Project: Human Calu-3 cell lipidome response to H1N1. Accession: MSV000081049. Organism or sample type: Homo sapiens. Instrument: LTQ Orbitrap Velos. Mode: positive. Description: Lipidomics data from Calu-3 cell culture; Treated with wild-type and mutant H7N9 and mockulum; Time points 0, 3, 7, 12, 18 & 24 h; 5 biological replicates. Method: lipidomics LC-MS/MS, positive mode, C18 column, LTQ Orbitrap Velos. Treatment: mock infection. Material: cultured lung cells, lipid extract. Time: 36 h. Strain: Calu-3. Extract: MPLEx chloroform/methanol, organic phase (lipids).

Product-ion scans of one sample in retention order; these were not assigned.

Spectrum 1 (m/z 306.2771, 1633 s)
intense (> 50 %): [288.2693, 289.3097]
moderate (10–50 %): [140.1558, 222.1505, 236.1728, 246.1384, 248.0234, 264.2746, 265.0765, 271.0169, 274.2811, 278.0951, 278.9501, 297.7154]
faint (≤ 10 %): [137.0348, 151.0235, 190.2330, 211.1761, 212.0181, 223.7498, 232.2899, 246.9573, 258.1009, 262.1517, 266.1631, 270.0162]

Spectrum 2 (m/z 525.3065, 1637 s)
intense (> 50 %): [402.2223, 403.2455]
moderate (10–50 %): [325.1692, 326.1831, 327.1585, 401.2391, 507.2434]
faint (≤ 10 %): [117.0155, 118.0039, 193.0535, 194.0328, 195.1052, 221.1665, 222.1595, 223.1155, 299.2061, 309.1832, 310.2664, 311.2267, 313.2289, 324.1855, 447.3159, 465.3065, 467.1853, 469.2550, 489.2453, 508.2780]

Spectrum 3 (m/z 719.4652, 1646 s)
intense (> 50 %): [184.0730]
moderate (10–50 %): [191.1427, 192.1461]
faint (≤ 10 %): [124.9999, 135.0803, 136.0835, 149.0963, 185.0767, 193.1490, 530.2597, 663.3272, 676.3293, 704.3754]

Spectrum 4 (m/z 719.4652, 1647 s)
intense (> 50 %): [702.3864]
moderate (10–50 %): [646.3424]
faint (≤ 10 %): [183.9561, 191.1300, 192.1615, 530.3269, 531.3479, 533.3475, 590.2960, 645.3973, 663.3350, 664.4285, 701.2526, 703.1537]

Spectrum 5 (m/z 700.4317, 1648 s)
intense (> 50 %): [184.0728]
moderate (10–50 %): [104.1070, 135.0800, 191.1423, 192.1460, 305.9800, 337.2749]
faint (≤ 10 %): [132.1013, 184.0975, 307.1621, 309.1738, 312.7541, 417.3173, 475.9407, 685.7760]

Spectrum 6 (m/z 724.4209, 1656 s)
intense (> 50 %): [533.2806, 724.4205]
moderate (10–50 %): [213.1247, 214.1281, 532.2777, 534.2834]
faint (≤ 10 %): [191.1429, 192.1462]

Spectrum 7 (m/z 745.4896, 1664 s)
intense (> 50 %): [184.1274, 727.3494]
moderate (10–50 %): [554.4543, 659.5469, 660.5847, 671.5697, 685.6251, 689.4313, 700.4932, 708.0116, 709.3628, 716.9080, 728.6606, 729.9470, 737.1437]
faint (≤ 10 %): [185.0013, 339.2814, 461.1529, 464.2748, 484.3882, 499.4384, 505.3713, 555.2852, 555.9346, 561.7396, 642.3154, 644.6620, 647.1608, 648.4702, 674.8022, 684.7172, 686.5717, 697.9700, 702.2722, 723.2122, 724.5192]

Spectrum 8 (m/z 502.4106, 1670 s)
intense (> 50 %): [459.2844]
moderate (10–50 %): [133.0859, 176.9922]
faint (≤ 10 %): [101.9151, 113.0451, 119.9740, 145.9987, 154.9890, 165.0910, 177.1107, 195.0032, 203.7764, 247.2058, 264.2671, 265.8023, 302.8297, 334.7626, 339.2870, 355.2326, 416.8386, 441.2751, 443.2504]

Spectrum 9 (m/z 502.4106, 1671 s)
intense (> 50 %): [459.2763, 467.3322, 485.3470]
moderate (10–50 %): [229.0533, 313.1736, 484.2957]
faint (≤ 10 %): [361.2653, 428.3044, 441.2135, 442.2603, 443.4590, 444.1558, 468.2381, 470.2617, 471.2726]

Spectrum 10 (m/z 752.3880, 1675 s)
intense (> 50 %): [752.3873]
moderate (10–50 %): [530.2618, 562.2516]
faint (≤ 10 %): [184.0731, 191.1428, 213.1247, 245.1146, 340.1263, 546.2572, 548.2717, 652.3001, 694.3463, 695.3164, 708.3603, 709.3668]

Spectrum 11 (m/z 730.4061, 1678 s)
intense (> 50 %): [266.1677, 496.3215, 674.4531, 702.3871, 712.3749]
moderate (10–50 %): [238.0111, 383.1249, 393.2292, 456.4124, 460.0959, 465.3425, 502.0384, 511.4189, 515.4651, 520.4342, 524.2567, 540.2792, 546.5229, 568.2168, 589.4272, 609.5627, 611.4023, 618.2827, 670.5374, 671.4801, 673.7028, 686.4613, 699.2938, 711.5449, 713.4005, 721.4478]
faint (≤ 10 %): [495.2142, 629.9500, 644.9904, 678.7477, 693.9733]

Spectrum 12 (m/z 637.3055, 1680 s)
intense (> 50 %): [581.2417]
moderate (10–50 %): [337.0231, 393.0855, 525.1791, 637.3035]
faint (≤ 10 %): [147.1168, 469.1167]

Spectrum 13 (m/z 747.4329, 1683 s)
intense (> 50 %): [183.9739]
moderate (10–50 %): [729.4840]
faint (≤ 10 %): [185.0236, 491.3816, 503.4643, 523.4966, 531.5980, 547.4607, 686.6017, 687.4257, 706.8813, 717.1876, 728.6718, 730.5752]

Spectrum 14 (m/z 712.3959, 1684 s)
intense (> 50 %): [684.5040]
moderate (10–50 %): [522.3073, 613.8201, 651.5590, 653.6165, 656.3384, 685.6138, 694.3843]
faint (≤ 10 %): [207.1624, 393.3074, 441.3767, 494.3613, 506.4208, 523.3643, 526.5965, 532.6965, 544.5366, 549.2332, 550.3060, 575.5023, 583.4684, 594.4275, 600.3721, 618.2340, 627.1083, 628.2322, 630.2177, 654.5685, 669.5297, 675.6104, 681.9688, 689.9388, 701.9360, 705.0822, 705.8878, 709.9540]

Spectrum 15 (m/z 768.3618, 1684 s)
intense (> 50 %): [768.3600]
moderate (10–50 %): [184.0729, 578.2252]
faint (≤ 10 %): [146.9815, 229.0994, 261.0900, 522.1533, 546.2355, 562.2464, 563.5372, 668.2773, 670.4733, 709.5136, 710.3209, 711.2898, 725.3437]

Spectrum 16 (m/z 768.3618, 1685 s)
intense (> 50 %): [768.3528]
moderate (10–50 %): [546.2657, 578.1743, 709.5774]
faint (≤ 10 %): [184.0147, 493.1906, 562.2787, 564.0895, 579.3637, 654.3153, 668.2489, 670.6353, 683.4553, 708.3026, 710.3184, 711.3373, 712.2848, 724.5660, 725.4045, 726.5037, 740.4347, 750.4152, 751.3823, 753.4382]

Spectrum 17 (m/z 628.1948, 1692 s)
intense (> 50 %): [341.2530]
moderate (10–50 %): [181.9475, 209.0136, 247.0956, 251.1726, 283.2537, 299.1280, 307.0223, 342.3605, 343.3532, 353.2289, 386.4284, 438.2375, 439.3954, 491.2940, 504.5195, 524.0742, 526.5350, 529.0718, 542.9341, 546.2838, 552.1880, 554.3362, 555.7579, 558.5122, 565.4470, 568.5007, 572.3661, 580.7658, 586.9128, 591.5916, 592.6167, 609.9725, 611.6033, 612.4567, 625.0864]

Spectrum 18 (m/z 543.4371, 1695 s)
intense (> 50 %): [525.3049, 526.2491]
moderate (10–50 %): [185.0026, 458.4178, 469.2411, 483.2517, 485.3245, 500.1040, 501.1870, 508.3882, 527.0839]
faint (≤ 10 %): [181.0392, 257.0471, 347.3498, 369.2299, 371.3272, 403.3380, 412.2582, 413.1934, 439.7765, 445.7882, 463.8790, 467.2856, 470.0865, 481.5184, 484.2552, 487.2488, 495.2507, 496.3300, 497.4288, 499.1424, 505.9387, 507.4347, 511.4296, 513.2114, 534.3586]

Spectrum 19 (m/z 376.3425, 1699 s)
intense (> 50 %): [319.1252, 335.1821, 346.1719, 358.2884]
moderate (10–50 %): [133.1340, 134.0041, 161.0550, 175.2237, 243.0168, 243.9414, 247.9875, 254.9639, 261.1780, 264.0981, 273.0573, 288.1875, 293.9328, 303.0504, 317.0979, 326.3662, 330.1780, 348.2093, 359.2098]
faint (≤ 10 %): [192.0219, 226.2206, 296.1238]

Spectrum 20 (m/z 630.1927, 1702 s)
intense (> 50 %): [345.3682, 353.0563, 572.4420, 611.5167, 612.4623]
moderate (10–50 %): [185.1171, 272.2470, 289.2870, 333.3244, 339.3670, 341.3350, 364.1107, 373.3059, 383.4472, 400.2510, 416.2945, 424.9384, 437.0208, 454.0085, 496.2990, 505.4769, 509.5414, 525.5956, 526.2553, 542.4347, 543.8953, 545.2417, 556.5080, 557.3438, 573.5047, 588.2003, 596.6077, 602.2283, 621.1725, 623.3513, 627.2728]

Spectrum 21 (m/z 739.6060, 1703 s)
intense (> 50 %): [399.2945]
moderate (10–50 %): [184.0723, 665.5507]
faint (≤ 10 %): [100.8702, 176.9807, 178.2153, 201.1357, 219.1634, 272.7626, 283.7961, 338.9401, 343.2800, 346.0050, 381.2900, 392.4057, 423.0260, 641.4304]

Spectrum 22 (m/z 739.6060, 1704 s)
intense (> 50 %): [399.3218, 641.4751, 665.5317, 721.4275]
moderate (10–50 %): [381.3312, 406.3273, 412.0752, 483.3478, 523.5163, 548.3351, 549.4681, 556.3813, 565.4586, 594.2255, 599.5016, 618.4310, 679.1704, 680.6119, 681.4214, 683.0879, 695.3864, 696.3842, 697.4076, 703.2792, 707.1785, 709.2247, 722.4366]
faint (≤ 10 %): [395.3025, 521.5220, 619.8721, 633.7137, 646.3593, 649.2859, 657.4327, 661.4487, 676.2421]

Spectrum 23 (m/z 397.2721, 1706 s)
intense (> 50 %): [323.2725, 379.1322]
moderate (10–50 %): [291.2031, 319.0569, 320.9542, 337.2118, 353.1209, 369.3013]
faint (≤ 10 %): [125.1152, 134.9624, 160.9502, 225.2146, 239.2350, 245.0182, 253.0629, 261.2382, 268.1855, 271.2721, 293.2018, 296.2517, 299.2468, 304.3709, 308.2620, 309.1913, 311.2083, 313.2169, 325.3757, 335.1768, 341.3305, 355.3829, 358.9440, 365.0279, 374.8460, 380.0403, 383.3340, 390.0866]

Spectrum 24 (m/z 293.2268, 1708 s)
intense (> 50 %): [209.1144, 211.0868, 223.1790, 237.1320, 251.0953]
moderate (10–50 %): [169.0399, 171.0805, 181.1676, 183.1342, 195.0255, 197.1948, 199.1823, 225.1677, 265.1710, 275.2048]
faint (≤ 10 %): [81.0345, 121.1236, 123.1437, 131.0334, 135.1442, 141.0839, 153.0988, 155.1726, 157.1111, 159.1673, 167.2108, 173.0822, 185.1484, 213.2607, 215.1953, 227.2578, 233.0556, 238.9989, 247.1493, 249.1870, 250.2376]

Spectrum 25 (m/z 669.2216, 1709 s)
intense (> 50 %): [613.4557]
moderate (10–50 %): [329.1447, 557.3116, 595.2955, 650.7321, 651.5247]
faint (≤ 10 %): [151.0736, 283.3234, 312.3587, 369.1664, 384.2635, 401.3999, 402.2757, 412.3709, 436.2456, 491.7042, 501.3041, 507.1789, 533.7001, 544.1302, 550.8055, 582.4724, 588.6778, 605.9822, 608.5936, 609.7036, 611.1305, 631.5099, 632.9157, 638.5102, 639.3818, 653.4186, 654.4376, 660.3826]

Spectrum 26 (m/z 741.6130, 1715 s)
intense (> 50 %): [723.4509]
moderate (10–50 %): [400.3087, 401.3267, 502.2604, 656.2504, 659.2661, 677.7733, 679.4952, 681.2372, 682.5428, 683.6190, 685.3499, 697.3887, 724.6007]
faint (≤ 10 %): [325.0163, 399.1866, 425.1842, 461.3004, 527.2709, 536.6693, 551.1876, 568.3198, 601.7511, 607.5075, 609.4921, 635.1938, 640.9718, 643.8240, 666.3389, 667.4662, 669.2985, 678.8939, 694.3680, 699.0656, 705.3157, 716.0378]

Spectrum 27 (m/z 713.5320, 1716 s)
intense (> 50 %): [496.2015, 654.3533, 655.4789, 696.2539, 697.5997]
moderate (10–50 %): [185.0762, 363.2571, 372.3353, 385.9341, 426.8949, 433.2481, 456.9274, 479.4501, 493.4385, 513.4238, 532.6135, 548.2853, 565.5344, 574.5282, 578.7640, 600.3711, 612.0197, 616.7789, 618.2420, 626.9731, 628.1829, 641.3414, 658.5289, 659.4545, 672.3407, 678.1809, 682.7528, 684.1703, 691.5388, 698.5469, 700.6219]

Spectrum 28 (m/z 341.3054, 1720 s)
intense (> 50 %): [267.2311, 285.2514]
moderate (10–50 %): [95.0563, 97.0765, 109.0310, 111.0684, 123.1125, 137.0544, 249.2927]
faint (≤ 10 %): [81.1039, 83.0870, 125.0226, 151.0740, 165.1680, 193.1463, 323.2321]

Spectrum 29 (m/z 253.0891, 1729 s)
intense (> 50 %): [235.1682]
moderate (10–50 %): [175.0370, 177.0797, 193.0238, 195.0543, 207.1857, 210.9609]
faint (≤ 10 %): [109.1012, 127.1088, 135.0174, 137.1592, 151.0842, 153.1523, 169.0875, 197.0819, 217.1671, 221.2037, 225.1722, 236.2084]

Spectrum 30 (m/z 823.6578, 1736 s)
intense (> 50 %): [423.3329]
faint (≤ 10 %): [520.5100, 532.1823, 634.2745, 640.4346, 725.6665, 736.6580, 764.5798, 780.5065, 805.6349, 806.4994]

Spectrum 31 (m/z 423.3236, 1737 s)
intense (> 50 %): [405.2408]
moderate (10–50 %): [349.2642, 363.2324, 364.1631, 365.3103, 367.2549, 382.1785, 387.2021, 406.3362, 414.2608, 414.8983]
faint (≤ 10 %): [123.1636, 151.0201, 153.0785, 179.0489, 223.0277, 235.2522, 239.1397, 240.2725, 249.0561, 271.1843, 277.1550, 279.1768, 281.1090, 283.3058, 291.3336, 299.3055, 307.1814, 318.7536, 350.9282, 377.4577, 380.1942, 381.4268, 388.3125, 390.3279, 391.1894]

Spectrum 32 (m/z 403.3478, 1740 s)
intense (> 50 %): [367.3361, 384.3584, 385.3369]
moderate (10–50 %): [366.3058]
faint (≤ 10 %): [175.0737, 176.0646, 177.1625, 190.1478, 202.0847, 215.2181, 216.2645, 217.1267, 218.2299, 219.1855, 230.1280, 231.2339, 240.1617, 246.2611, 247.1703, 248.2814, 254.2305, 255.2212, 256.2393, 257.2147, 258.2709, 271.0641, 272.1711, 273.1786, 275.1803, 276.2891, 277.2674, 343.3127, 356.3581, 357.3372, 365.3031, 383.3732]

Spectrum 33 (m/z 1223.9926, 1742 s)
intense (> 50 %): [562.6621, 823.5927, 917.5503, 1171.0052, 1206.0956]
moderate (10–50 %): [772.4877, 795.2136, 804.0148, 883.2233, 884.8502, 886.0522, 937.1335, 980.5804, 1010.9928, 1048.8894, 1085.4816, 1120.7889, 1141.8120, 1165.6836, 1167.2479, 1173.5033, 1184.1602, 1189.0767, 1190.5573, 1192.4906, 1195.2622, 1199.7482, 1203.1615, 1209.5587, 1210.1931]
faint (≤ 10 %): [1021.0314, 1031.9014, 1073.9779, 1197.4198, 1221.2953]

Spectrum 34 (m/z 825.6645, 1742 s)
intense (> 50 %): [423.2394, 424.3396, 425.3058]
moderate (10–50 %): [305.9241, 765.5610, 766.6888, 807.6478, 808.3801]
faint (≤ 10 %): [238.9640, 297.0198, 395.2719, 429.9437, 480.7939, 510.3047, 515.4626, 540.3093, 543.5741, 618.5309, 624.3391, 673.5653, 693.6276, 707.5050, 709.5149, 723.0604, 740.1785, 749.3807, 764.0327, 764.8979, 767.5372, 770.4438, 776.3059, 781.4177, 785.5316, 789.6205, 806.9307, 819.2688]

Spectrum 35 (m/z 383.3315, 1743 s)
intense (> 50 %): [323.2773, 365.3838]
moderate (10–50 %): [157.1146, 198.1913, 302.3108, 313.2948, 324.3471, 366.3720]
faint (≤ 10 %): [107.1127, 142.0708, 163.1622, 183.2128, 184.1125, 185.1546, 192.1711, 204.2342, 211.1478, 213.2297, 229.2789, 231.2010, 241.2868, 269.2129, 271.1528, 301.3139, 327.3525, 330.2847, 337.2285, 355.6572, 374.0980]

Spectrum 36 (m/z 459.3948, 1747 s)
intense (> 50 %): [403.2153, 441.4144]
moderate (10–50 %): [339.3041, 371.2674, 385.3220, 399.2717, 400.9715, 442.3464]
faint (≤ 10 %): [149.0160, 173.9861, 177.1631, 209.1624, 271.0968, 309.3764, 313.1482, 319.2745, 320.2025, 323.3905, 336.2665, 340.2936, 344.0755, 349.3100, 355.2194, 361.3827, 363.4155, 387.4337, 397.4522, 398.0984, 400.2033, 416.4528, 417.4159, 418.0477, 423.3980, 431.7379, 436.7761, 457.1075]

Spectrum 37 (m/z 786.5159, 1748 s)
intense (> 50 %): [184.0547]
moderate (10–50 %): [704.7058, 726.8030, 727.5734, 768.4789, 769.5886]
faint (≤ 10 %): [333.3399, 359.2557, 384.3035, 394.2747, 441.3790, 502.0627, 503.4602, 504.5278, 511.5132, 567.1031, 568.4601, 601.7396, 604.4402, 641.8567, 657.4983, 668.1091, 685.6068, 691.1937, 699.6272, 701.4137, 705.5385, 706.8734, 710.3690, 723.7732, 729.2119, 733.4993, 742.3895, 750.6891, 764.0643, 780.1472]

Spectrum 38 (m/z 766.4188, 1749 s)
intense (> 50 %): [184.0730, 766.4179]
moderate (10–50 %): [668.4738]
faint (≤ 10 %): [112.9088, 133.0860, 136.1510, 146.9815, 148.8385, 156.1791, 231.9737, 291.2309, 309.2395, 326.0156, 327.1771, 357.1926, 394.1186, 402.4779, 439.3831, 548.2508, 581.5662, 707.4973, 720.2969, 725.5872, 750.4289]

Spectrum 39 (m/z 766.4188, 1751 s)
intense (> 50 %): [668.5293, 707.5806, 749.6260]
moderate (10–50 %): [548.3118, 623.5229, 624.4581, 625.5443, 667.6328, 705.4591, 706.3965, 731.2822, 747.7617, 748.6624]
faint (≤ 10 %): [184.1146, 365.1682, 423.3618, 481.4436, 482.4625, 483.3685, 496.4419, 604.4358, 607.5212, 608.5670, 619.5968, 626.2701, 656.3097, 666.4221, 669.4580, 681.2330, 690.4417, 708.5964, 710.4000, 721.8075, 723.8198, 730.0184, 734.5416]

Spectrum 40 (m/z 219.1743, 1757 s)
intense (> 50 %): [201.1265]
moderate (10–50 %): [101.1075, 107.0880, 123.0346, 145.0187, 163.1743, 203.1838]
faint (≤ 10 %): [109.1350, 158.7994, 160.0766, 173.1207, 178.1913]
